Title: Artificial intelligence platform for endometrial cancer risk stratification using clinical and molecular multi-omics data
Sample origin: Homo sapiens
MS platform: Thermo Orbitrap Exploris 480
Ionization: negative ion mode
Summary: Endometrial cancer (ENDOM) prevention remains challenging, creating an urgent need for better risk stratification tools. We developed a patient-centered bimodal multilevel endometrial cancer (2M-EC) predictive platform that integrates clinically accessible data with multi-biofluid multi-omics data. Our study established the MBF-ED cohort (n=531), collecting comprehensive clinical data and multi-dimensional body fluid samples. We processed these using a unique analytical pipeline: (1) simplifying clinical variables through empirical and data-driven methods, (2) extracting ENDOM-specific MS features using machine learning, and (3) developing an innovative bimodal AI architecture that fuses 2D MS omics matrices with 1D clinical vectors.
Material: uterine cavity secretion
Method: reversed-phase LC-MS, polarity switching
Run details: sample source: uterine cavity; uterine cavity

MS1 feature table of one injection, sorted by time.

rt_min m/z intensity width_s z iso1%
0.64 735.093 8.5e5 3 - -
0.64 541.098 7.8e5 3 - -
0.64 489.084 7.2e5 2 - -
0.64 787.107 6.2e5 3 - -
0.64 705.103 6.1e5 3 - -
0.64 1018.022 5.7e5 3 - -
0.64 598.954 5.7e5 3 - -
0.64 623.100 5.1e5 3 - -
0.64 899.100 5.0e5 3 - -
0.64 981.102 4.2e5 3 - -
0.64 716.997 3.9e5 3 - -
0.64 625.186 3.9e5 5 - -
0.64 639.075 3.9e5 3 - -
0.64 721.078 3.8e5 3 - -
0.65 259.022 3.5e6 2 - -
0.65 690.994 1.9e6 2 - -
0.65 273.038 1.8e6 2 - -
0.65 706.967 1.7e6 2 - -
0.65 772.997 7.3e5 5 - -
0.65 722.942 6.1e5 3 - -
0.65 708.966 5.2e5 3 - -
0.65 692.995 4.8e5 3 - -
0.66 526.988 4.4e6 2 - -
0.66 258.913 3.5e6 3 - -
0.66 282.975 3.5e6 3 - -
0.66 198.975 3.5e6 3 - -
0.66 422.937 3.1e6 3 - -
0.66 333.059 2.9e6 3 - -
0.66 446.982 2.8e6 3 - -
0.66 460.959 2.7e6 4 - -
0.66 378.956 2.7e6 3 - -
0.66 608.991 2.5e6 3 - -
0.66 203.057 2.1e6 3 - -
0.66 542.961 1.8e6 2 - -
0.66 340.917 1.7e6 3 - -
0.66 389.992 1.3e6 3 - -
0.66 222.015 1.2e6 4 - -
0.66 296.953 1.1e6 2 - -
0.66 274.887 8.9e5 3 - -
0.66 606.074 6.7e5 5 - -
0.66 228.049 6.6e5 4 - -
0.67 398.893 3.5e6 3 - -
0.67 318.887 3.4e6 3 - -
0.67 396.896 2.8e6 3 - -
0.67 234.869 2.4e6 3 - -
0.67 414.867 2.3e6 3 - -
0.67 412.870 1.6e6 3 - -
0.67 174.931 1.4e6 3 - -
0.67 514.810 1.2e6 3 - -
0.67 176.928 1.2e6 3 - -
0.67 612.787 1.1e6 3 - -
0.67 538.855 1.1e6 3 - -
0.67 236.866 1.1e6 3 - -
0.67 176.981 1.0e6 3 - -
0.67 400.890 1.0e6 3 - -
0.67 670.746 9.6e5 3 - -
0.67 554.829 9.1e5 3 - -
0.67 536.857 9.0e5 3 - -
0.67 236.065 8.7e5 3 - -
0.67 552.832 7.6e5 3 - -
0.67 274.906 6.7e5 3 - -
0.67 132.946 6.6e5 4 - -
0.67 416.864 6.5e5 3 - -
0.67 176.044 6.4e5 6 - -
0.67 570.803 6.2e5 3 - -
0.67 272.929 6.0e5 3 - -
0.67 610.790 5.2e5 3 - -
0.68 306.822 4.2e6 3 - -
0.68 150.887 4.2e6 3 - -
0.68 152.884 3.7e6 3 - -
0.68 332.864 3.3e6 3 - -
0.68 161.046 3.3e6 4 - -
0.68 310.816 3.2e6 3 - -
0.68 330.867 3.2e6 3 - -
0.68 374.848 3.1e6 3 - -
0.68 194.103 2.6e6 3 - -
0.68 372.851 2.6e6 3 - -
0.68 192.988 2.4e6 5 - -
0.68 236.884 2.3e6 3 - -
0.68 390.822 2.3e6 3 - -
0.68 161.994 2.1e6 4 - -
0.68 226.816 2.1e6 2 - -
0.68 350.804 1.7e6 2 - -
0.68 388.825 1.6e6 3 - -
0.68 186.038 1.6e6 3 - -
0.68 253.010 1.5e6 9 - -
0.68 530.785 1.5e6 3 - -
0.68 154.881 1.5e6 2 - -
0.68 212.021 1.5e6 3 - -
0.68 376.845 1.5e6 3 - -
0.68 156.028 1.4e6 3 - -
0.68 224.819 1.4e6 2 - -
0.68 366.778 1.3e6 2 - -
0.68 296.839 1.3e6 3 - -
0.68 456.851 1.3e6 3 - -
0.68 334.861 1.3e6 3 - -
0.68 472.826 1.3e6 3 - -
0.68 250.861 1.2e6 3 - -
0.68 532.782 1.2e6 3 - -
0.68 248.864 1.1e6 3 - -
